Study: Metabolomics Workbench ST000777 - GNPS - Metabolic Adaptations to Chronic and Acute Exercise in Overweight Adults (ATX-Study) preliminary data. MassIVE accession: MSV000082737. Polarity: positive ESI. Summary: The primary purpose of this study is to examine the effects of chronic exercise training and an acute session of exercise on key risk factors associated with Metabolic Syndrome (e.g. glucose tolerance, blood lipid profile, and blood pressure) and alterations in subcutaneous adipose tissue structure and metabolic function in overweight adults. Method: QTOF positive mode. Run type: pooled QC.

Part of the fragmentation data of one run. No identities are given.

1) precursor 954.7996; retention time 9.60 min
- 88.1153 = 2
- 201.1658 = 4
- 519.4363 = 4
- 577.5300 = 4
- 655.4780 = 18
- 795.6730 = 19
- 796.6490 = 25
- 796.6826 = 3
- 847.5535 = 10
- 872.6755 = 26
- 895.6504 = 11
- 896.6581 = 8
- 954.8071 = 100

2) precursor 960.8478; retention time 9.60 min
- 88.1120 = 5
- 184.0682 = 1
- 607.5660 = 1
- 613.4628 = 3
- 623.4869 = 1
- 625.5231 = 1
- 647.4948 = 6
- 649.5151 = 20
- 651.5200 = 9
- 661.5410 = 1
- 663.5101 = 4
- 673.5219 = 1
- 924.7649 = 1
- 943.7184 = 2
- 943.7520 = 8
- 957.6835 = 3
- 960.8424 = 100

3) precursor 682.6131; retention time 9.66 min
- 109.1069 = 2
- 147.1181 = 6
- 161.1339 = 2
- 175.1500 = 2
- 215.1833 = 2
- 259.2539 = 2
- 279.2343 = 6
- 287.2825 = 3
- 297.2489 = 6
- 369.3519 = 100
- 497.2769 = 5
- 609.4006 = 7
- 665.4722 = 8
- 665.5881 = 23
- 682.6151 = 30

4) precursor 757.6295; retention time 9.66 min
- 184.0740 = 2
- 453.3922 = 1
- 501.3903 = 3
- 757.6287 = 100

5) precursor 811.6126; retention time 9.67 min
- 88.0782 = 1
- 88.1119 = 1
- 184.0770 = 13
- 185.0795 = 2
- 265.2801 = 1
- 809.0098 = 2
- 811.6139 = 100

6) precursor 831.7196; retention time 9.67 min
- 59.0628 = 6
- 184.0710 = 5
- 534.4655 = 6
- 600.5124 = 5
- 625.5215 = 2
- 744.5403 = 3
- 746.6170 = 6
- 772.5038 = 3
- 795.6609 = 2
- 814.6871 = 2
- 831.7143 = 100

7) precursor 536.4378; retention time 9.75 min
- 69.0767 = 2
- 88.1075 = 4
- 133.1005 = 4
- 173.1283 = 4
- 185.1314 = 4
- 195.1122 = 4
- 209.1343 = 8
- 261.1710 = 6
- 269.2287 = 5
- 281.0482 = 28
- 309.2660 = 7
- 326.9629 = 7
- 341.0256 = 5
- 444.3684 = 22
- 444.3972 = 23
- 467.3509 = 4
- 503.1086 = 15
- 536.4345 = 100

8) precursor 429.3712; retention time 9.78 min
- 57.0717 = 1
- 71.0848 = 3
- 88.1136 = 7
- 102.1305 = 2
- 149.0986 = 2
- 163.1191 = 1
- 165.0916 = 23
- 177.0946 = 5
- 191.1010 = 3
- 205.1228 = 4
- 429.3672 = 100

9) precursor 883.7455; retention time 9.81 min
- 59.0637 = 3
- 184.0765 = 1
- 561.4780 = 1
- 562.4634 = 1
- 586.4996 = 5
- 587.4792 = 3
- 600.5007 = 2
- 600.5301 = 2
- 601.4245 = 1
- 798.6715 = 17
- 798.7178 = 1
- 823.4844 = 2
- 823.6586 = 4
- 866.7066 = 2
- 866.7365 = 2
- 883.7407 = 100

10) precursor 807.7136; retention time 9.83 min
- 59.0637 = 6
- 184.0734 = 14
- 495.4382 = 3
- 509.4436 = 3
- 510.4731 = 3
- 519.4539 = 6
- 521.4583 = 11
- 522.4434 = 3
- 536.4730 = 4
- 547.4731 = 3
- 548.4767 = 4
- 562.4736 = 4
- 564.5045 = 2
- 575.5045 = 6
- 578.5240 = 2
- 590.5251 = 2
- 790.6755 = 3
- 807.7121 = 100

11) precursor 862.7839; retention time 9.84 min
- 88.1132 = 21
- 313.2760 = 1
- 547.4710 = 1
- 549.4880 = 5
- 551.5027 = 3
- 563.4625 = 1
- 575.5018 = 16
- 577.5193 = 9
- 589.4650 = 1
- 589.4855 = 1
- 603.5328 = 9
- 845.6934 = 1
- 845.7233 = 2
- 860.0389 = 1
- 862.7787 = 100

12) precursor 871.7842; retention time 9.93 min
- 261.2215 = 3
- 263.2382 = 3
- 337.2776 = 2
- 571.4756 = 5
- 572.4761 = 11
- 573.4883 = 56
- 574.4915 = 100
- 575.5045 = 20
- 576.5063 = 34
- 577.5160 = 5
- 597.4838 = 12
- 598.4913 = 25
- 599.5042 = 30
- 600.5065 = 63
- 602.5242 = 5
- 836.7175 = 7
- 853.7206 = 2
- 854.7296 = 57

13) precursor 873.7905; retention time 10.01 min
- 261.2212 = 5
- 572.4792 = 8
- 573.4862 = 26
- 574.4909 = 56
- 575.4943 = 86
- 576.5008 = 100
- 577.5076 = 48
- 578.5093 = 42
- 597.4869 = 7
- 598.4867 = 20
- 599.4946 = 52
- 600.5012 = 55
- 601.5102 = 29
- 602.5159 = 31
- 786.5974 = 5
- 838.7238 = 9
- 855.7336 = 6
- 856.7357 = 86

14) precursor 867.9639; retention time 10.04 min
- 88.1130 = 100
- 89.1177 = 32
- 116.1453 = 9
- 550.4787 = 12
- 552.4880 = 9
- 552.5069 = 9
- 566.5056 = 13
- 576.4715 = 12
- 578.5233 = 36
- 579.5333 = 30
- 580.5367 = 15

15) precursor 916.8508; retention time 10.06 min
- 88.0771 = 5
- 88.1142 = 100
- 89.1149 = 5
- 102.1296 = 4
- 266.2482 = 4
- 340.2948 = 5
- 524.4855 = 5
- 575.5155 = 4
- 601.5138 = 16
- 603.5336 = 5
- 604.5312 = 15
- 605.5477 = 24
- 617.4177 = 5
- 619.4426 = 4
- 898.8577 = 8
- 899.7669 = 7
- 899.7931 = 8

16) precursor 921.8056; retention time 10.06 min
- 311.2385 = 5
- 313.2757 = 3
- 574.4915 = 5
- 575.5038 = 39
- 576.5081 = 100
- 599.5027 = 4
- 600.5082 = 9
- 601.5223 = 3
- 602.5230 = 6
- 621.4903 = 3
- 622.4893 = 5
- 623.5008 = 11
- 624.5072 = 20
- 626.5236 = 4
- 647.5024 = 11
- 648.5074 = 25
- 650.5223 = 4
- 904.7466 = 27

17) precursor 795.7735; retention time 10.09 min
- 493.4285 = 5
- 494.4301 = 8
- 495.4413 = 47
- 496.4448 = 75
- 521.4576 = 50
- 522.4606 = 100
- 523.4720 = 16
- 524.4757 = 30
- 549.4875 = 23
- 550.4925 = 55
- 551.5032 = 5
- 552.5064 = 11
- 577.5194 = 24
- 578.5237 = 66
- 606.5538 = 6
- 778.6996 = 4

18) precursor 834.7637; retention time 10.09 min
- 184.0719 = 20
- 535.4703 = 66
- 537.4822 = 91
- 538.4898 = 19
- 539.5032 = 20
- 549.4844 = 38
- 551.4915 = 15
- 560.4679 = 12
- 561.4863 = 100
- 562.4994 = 12
- 563.5007 = 41
- 574.4932 = 11
- 575.5009 = 88
- 576.5084 = 32
- 577.5069 = 50
- 589.5079 = 26
- 591.5411 = 14
- 817.7226 = 20

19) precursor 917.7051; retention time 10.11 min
- 88.0800 = 3
- 88.1135 = 45
- 89.1170 = 5
- 601.5190 = 2
- 602.5406 = 2
- 603.5250 = 2
- 605.5540 = 2
- 914.9163 = 2
- 917.6973 = 100

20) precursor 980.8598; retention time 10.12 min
- 100.1144 = 2
- 101.1173 = 1
- 102.1291 = 15
- 291.2361 = 1
- 319.1934 = 1
- 347.2564 = 1
- 655.4904 = 1
- 963.7450 = 11
- 980.8588 = 100

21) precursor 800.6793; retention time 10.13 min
- 184.0640 = 1
- 184.0740 = 7
- 392.2737 = 2
- 543.4493 = 2
- 800.6790 = 100

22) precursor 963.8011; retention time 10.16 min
- 59.0630 = 8
- 655.4870 = 2
- 878.7267 = 20
- 878.7563 = 5
- 903.7424 = 5
- 963.8135 = 100

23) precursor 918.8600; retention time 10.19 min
- 88.1132 = 100
- 89.1168 = 17
- 102.1298 = 33
- 575.4976 = 9
- 601.5196 = 16
- 602.5152 = 7
- 603.5255 = 9
- 604.5355 = 6
- 605.5522 = 18
- 606.5548 = 37
- 607.5546 = 46
- 614.6133 = 6
- 619.5162 = 10
- 901.7582 = 7
- 901.7966 = 13

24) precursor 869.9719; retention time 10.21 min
- 88.1131 = 27
- 265.2738 = 8
- 524.4858 = 100
- 552.5099 = 46
- 782.5912 = 54
- 867.0944 = 29

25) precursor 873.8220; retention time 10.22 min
- 261.2228 = 4
- 263.2384 = 5
- 264.2416 = 2
- 313.2755 = 3
- 337.2752 = 2
- 573.4895 = 23
- 574.4926 = 40
- 575.5038 = 72
- 576.5066 = 100
- 577.5198 = 19
- 578.5233 = 33
- 599.5042 = 56
- 600.5075 = 91
- 601.5203 = 10
- 602.5228 = 22
- 838.7380 = 9
- 856.7479 = 70
- 870.9870 = 3

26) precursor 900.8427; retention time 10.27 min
- 575.5009 = 5
- 576.5055 = 10
- 577.5102 = 11
- 578.5225 = 5
- 579.5227 = 5
- 598.4904 = 5
- 599.5005 = 21
- 600.5060 = 51
- 601.5132 = 100
- 602.5214 = 57
- 603.5270 = 84
- 604.5368 = 22
- 605.5401 = 23
- 626.5215 = 11
- 627.5263 = 15
- 865.7534 = 8
- 882.7596 = 3
- 883.7642 = 65

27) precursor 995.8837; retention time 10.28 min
- 88.1135 = 12
- 89.1172 = 2
- 102.1292 = 1
- 445.3698 = 1
- 446.3677 = 1
- 549.4832 = 1
- 600.5028 = 1
- 601.5108 = 1
- 602.5284 = 1
- 604.5338 = 1
- 846.5526 = 1
- 853.7462 = 1
- 908.7342 = 1
- 927.7491 = 1
- 935.7057 = 1
- 954.7970 = 1
- 995.8769 = 100

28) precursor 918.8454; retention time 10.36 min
- 88.1135 = 33
- 612.8811 = 6
- 613.8902 = 78
- 614.8950 = 27
- 615.8995 = 2
- 918.8472 = 100

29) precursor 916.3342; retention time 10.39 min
- 610.8732 = 5
- 611.8796 = 66
- 612.8861 = 59
- 613.8906 = 22
- 614.8960 = 2
- 916.3400 = 100

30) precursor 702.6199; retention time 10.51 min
- 147.1247 = 44
- 161.1296 = 4
- 255.2179 = 10
- 369.3557 = 52
- 381.3534 = 41
- 381.3669 = 44
- 383.3592 = 9
- 383.3717 = 53
- 702.6202 = 100

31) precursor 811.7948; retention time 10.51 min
- 123.1146 = 1
- 184.0727 = 10
- 185.0733 = 1
- 551.5068 = 1
- 552.4991 = 1
- 672.6767 = 2
- 738.7026 = 4
- 738.7291 = 1
- 811.7975 = 100

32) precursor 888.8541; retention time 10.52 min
- 263.2361 = 3
- 575.5034 = 13
- 577.5175 = 5
- 587.5032 = 9
- 589.5179 = 100
- 591.5336 = 88
- 601.5190 = 85
- 603.5337 = 25
- 615.5353 = 17
- 617.5456 = 2
- 853.7714 = 3
- 871.7745 = 14

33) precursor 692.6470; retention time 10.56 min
- 135.1167 = 2
- 147.1159 = 2
- 161.1304 = 3
- 244.2144 = 2
- 369.3515 = 40
- 370.3549 = 100
- 371.3584 = 63
- 675.6017 = 3

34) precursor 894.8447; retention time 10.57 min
- 88.1118 = 17
- 577.5216 = 6
- 578.4938 = 1
- 578.5209 = 1
- 578.5515 = 4
- 597.4844 = 1
- 894.8412 = 100

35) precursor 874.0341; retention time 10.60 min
- 252.2718 = 20
- 263.2397 = 9
- 526.4750 = 12
- 574.4834 = 8
- 574.4948 = 13
- 575.4906 = 17
- 576.5037 = 100
- 576.5803 = 19
- 599.5060 = 35
- 600.4713 = 4
- 600.5063 = 92
- 600.6183 = 35
- 601.4880 = 20
- 786.5921 = 25
- 856.7401 = 62
- 856.7772 = 5

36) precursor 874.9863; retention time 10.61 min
- 263.2390 = 4
- 313.2720 = 3
- 573.4790 = 4
- 575.5002 = 96
- 576.4966 = 3
- 577.5161 = 92
- 579.5311 = 3
- 601.5157 = 100
- 603.5298 = 14
- 605.5522 = 3
- 787.6896 = 4
- 857.7432 = 10
- 857.7764 = 6

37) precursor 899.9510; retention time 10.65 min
- 287.2346 = 9
- 552.5056 = 11
- 577.5148 = 20
- 578.5180 = 45
- 580.5548 = 6
- 598.4773 = 19
- 599.5035 = 26
- 600.5009 = 76
- 601.4981 = 11
- 601.5181 = 37
- 601.5374 = 10
- 602.5205 = 100
- 603.5345 = 29
- 604.5476 = 14
- 626.5219 = 20
- 812.6213 = 25
- 882.7497 = 29
- 882.7768 = 25

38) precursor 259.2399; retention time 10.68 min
- 105.0679 = 15
- 127.9574 = 4
- 133.1019 = 21
- 189.1657 = 10
- 199.0083 = 10
- 259.2400 = 100

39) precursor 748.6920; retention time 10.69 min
- 55.0571 = 1
- 83.0868 = 3
- 100.1135 = 32
- 147.1156 = 2
- 149.1355 = 1
- 161.1356 = 2
- 184.0733 = 3
- 203.1781 = 1
- 319.1895 = 16
- 320.1968 = 9
- 320.2197 = 1
- 369.3488 = 12
- 370.3515 = 13
- 379.2209 = 4
- 380.2126 = 5
- 731.5038 = 2
- 746.3034 = 1
- 748.6924 = 100

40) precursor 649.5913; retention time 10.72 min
- 81.0701 = 1
- 88.1136 = 2
- 201.1664 = 1
- 205.1960 = 1
- 243.2055 = 1
- 259.2436 = 2
- 273.2667 = 1
- 287.2707 = 2
- 333.2766 = 1
- 347.2832 = 1
- 355.3259 = 1
- 361.3127 = 10
- 369.3494 = 20
- 373.3181 = 7
- 387.3282 = 2
- 441.3748 = 1
- 562.4016 = 9
- 649.5880 = 100

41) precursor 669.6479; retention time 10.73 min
- 135.1184 = 2
- 136.1236 = 3
- 147.1164 = 4
- 148.1201 = 3
- 150.1340 = 3
- 161.1341 = 2
- 162.1349 = 3
- 176.1509 = 3
- 204.1824 = 3
- 217.1899 = 4
- 244.2128 = 3
- 260.2541 = 2
- 261.2522 = 2
- 288.2823 = 3
- 369.3531 = 29
- 370.3546 = 86
- 371.3589 = 100
- 372.3617 = 54

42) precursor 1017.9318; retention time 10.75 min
- 149.1325 = 3
- 161.1366 = 1
- 175.1489 = 3
- 189.1683 = 2
- 243.2160 = 3
- 273.2570 = 2
- 369.3486 = 58
- 647.5731 = 1
- 649.5958 = 1
- 859.7644 = 2
- 883.7658 = 2
- 883.7941 = 3
- 935.7742 = 2
- 957.6678 = 2
- 1017.9341 = 100

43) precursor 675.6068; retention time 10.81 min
- 675.5077 = 60
- 675.5338 = 5
- 675.5966 = 100
- 675.6292 = 20

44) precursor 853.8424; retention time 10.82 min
- 551.5034 = 9
- 552.5062 = 15
- 579.5362 = 13
- 580.5366 = 30
- 607.5568 = 1
- 608.5754 = 1
- 714.7131 = 1
- 780.7566 = 3
- 853.8304 = 100

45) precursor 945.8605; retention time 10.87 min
- 88.1166 = 1
- 592.5324 = 2
- 601.5144 = 3
- 602.5100 = 4
- 602.5378 = 5
- 604.5280 = 4
- 645.5940 = 3
- 646.5808 = 15
- 646.6049 = 1
- 647.6048 = 3
- 648.5965 = 3
- 672.5721 = 2
- 672.6069 = 3
- 857.7341 = 2
- 858.7355 = 31
- 928.8234 = 1
- 945.8516 = 100

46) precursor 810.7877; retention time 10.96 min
- 184.0728 = 83
- 243.2189 = 3
- 321.2083 = 7
- 322.2163 = 5
- 369.3535 = 21
- 370.3534 = 20
- 381.2341 = 11
- 382.2420 = 4
- 537.5248 = 9
- 551.5027 = 4
- 749.5588 = 4
- 750.5803 = 100
- 751.5695 = 3
- 810.7875 = 12

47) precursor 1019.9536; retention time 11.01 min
- 102.1297 = 1
- 147.1199 = 1
- 161.1332 = 1
- 243.2092 = 1
- 369.3514 = 45
- 649.5880 = 1
- 698.6188 = 1
- 731.6580 = 1
- 737.6916 = 4
- 885.8030 = 1
- 937.8214 = 33
- 959.7954 = 1
- 1019.9506 = 100

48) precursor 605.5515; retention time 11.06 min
- 102.1315 = 3
- 570.3213 = 11
- 605.5463 = 100

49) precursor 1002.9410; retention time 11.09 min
- 88.1127 = 10
- 100.1139 = 2
- 901.7960 = 4
- 925.7371 = 1
- 943.8092 = 1
- 1002.9429 = 100

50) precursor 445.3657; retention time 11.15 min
- 139.0726 = 4
- 315.1956 = 6
- 428.3070 = 32
- 445.3635 = 100

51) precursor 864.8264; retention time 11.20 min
- 563.5093 = 7
- 563.5410 = 25
- 565.5021 = 4
- 565.5570 = 81
- 577.5132 = 21
- 579.5375 = 8
- 591.5695 = 96
- 593.5812 = 2
- 619.5893 = 5
- 782.5504 = 2
- 829.7020 = 3
- 847.8099 = 22
- 864.8327 = 100

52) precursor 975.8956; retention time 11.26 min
- 59.0655 = 1
- 575.5201 = 3
- 576.5093 = 1
- 578.5367 = 2
- 603.5329 = 2
- 604.5366 = 1
- 605.5427 = 1
- 606.5660 = 2
- 673.6296 = 2
- 674.6155 = 3
- 675.6265 = 9
- 676.6299 = 9
- 676.6634 = 2
- 678.6530 = 5
- 701.6364 = 1
- 702.6415 = 2
- 751.6741 = 1
- 975.9018 = 100

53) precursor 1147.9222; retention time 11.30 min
- 317.2073 = 1
- 425.3381 = 1
- 453.3364 = 1
- 468.3562 = 8
- 485.3554 = 1
- 563.4495 = 1
- 615.4808 = 1
- 631.4697 = 8
- 685.5526 = 3
- 701.5487 = 8
- 702.5620 = 1
- 703.5618 = 10
- 963.8114 = 1
- 979.8093 = 19
- 1076.8350 = 1
- 1147.9261 = 100

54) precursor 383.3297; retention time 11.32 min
- 88.1122 = 6
- 93.0720 = 1
- 102.1299 = 2
- 147.1145 = 1
- 157.0964 = 3
- 165.0924 = 1
- 256.9932 = 4
- 257.1075 = 1
- 263.0105 = 4
- 271.1475 = 6
- 322.9927 = 8
- 323.0887 = 4
- 383.3311 = 100

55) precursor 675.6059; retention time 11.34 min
- 88.1220 = 1
- 97.1037 = 1
- 184.0724 = 5
- 307.2584 = 7
- 384.2176 = 1
- 472.2400 = 2
- 546.3203 = 2
- 602.3665 = 1
- 616.1622 = 1
- 640.6253 = 4
- 640.6432 = 1
- 658.4360 = 1
- 675.6048 = 100

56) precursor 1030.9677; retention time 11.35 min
- 88.1136 = 5
- 100.1148 = 5
- 683.2809 = 6
- 733.6819 = 6
- 833.5193 = 3
- 935.5408 = 6
- 965.6038 = 7
- 1013.6576 = 5
- 1030.9680 = 100

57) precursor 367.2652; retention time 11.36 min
- 88.1128 = 61
- 89.1199 = 9
- 104.9922 = 5
- 115.0878 = 20
- 185.0394 = 19
- 201.0478 = 20
- 202.0526 = 26
- 247.0200 = 7
- 263.0155 = 100
- 279.0961 = 54
- 280.0927 = 98
- 307.0194 = 16
- 307.0367 = 16
- 325.1855 = 17

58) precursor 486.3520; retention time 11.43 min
- 88.1125 = 24
- 105.0288 = 4
- 209.1251 = 2
- 255.1378 = 4
- 357.1571 = 5
- 399.1917 = 7
- 425.9598 = 7
- 486.3464 = 100

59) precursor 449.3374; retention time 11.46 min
- 59.0618 = 45
- 379.9345 = 5
- 387.0808 = 8
- 389.0323 = 11
- 389.0660 = 8
- 389.1691 = 6
- 449.3406 = 100

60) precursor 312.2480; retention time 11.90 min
- 57.0746 = 4
- 73.0306 = 15
- 88.1107 = 11
- 89.0624 = 7
- 121.0638 = 9
- 133.0897 = 11
- 183.1015 = 100
- 221.1179 = 10
- 227.0349 = 3
- 234.9428 = 21
- 239.1474 = 52
- 251.9687 = 23
- 251.9823 = 9
- 267.1398 = 6
- 295.1909 = 98
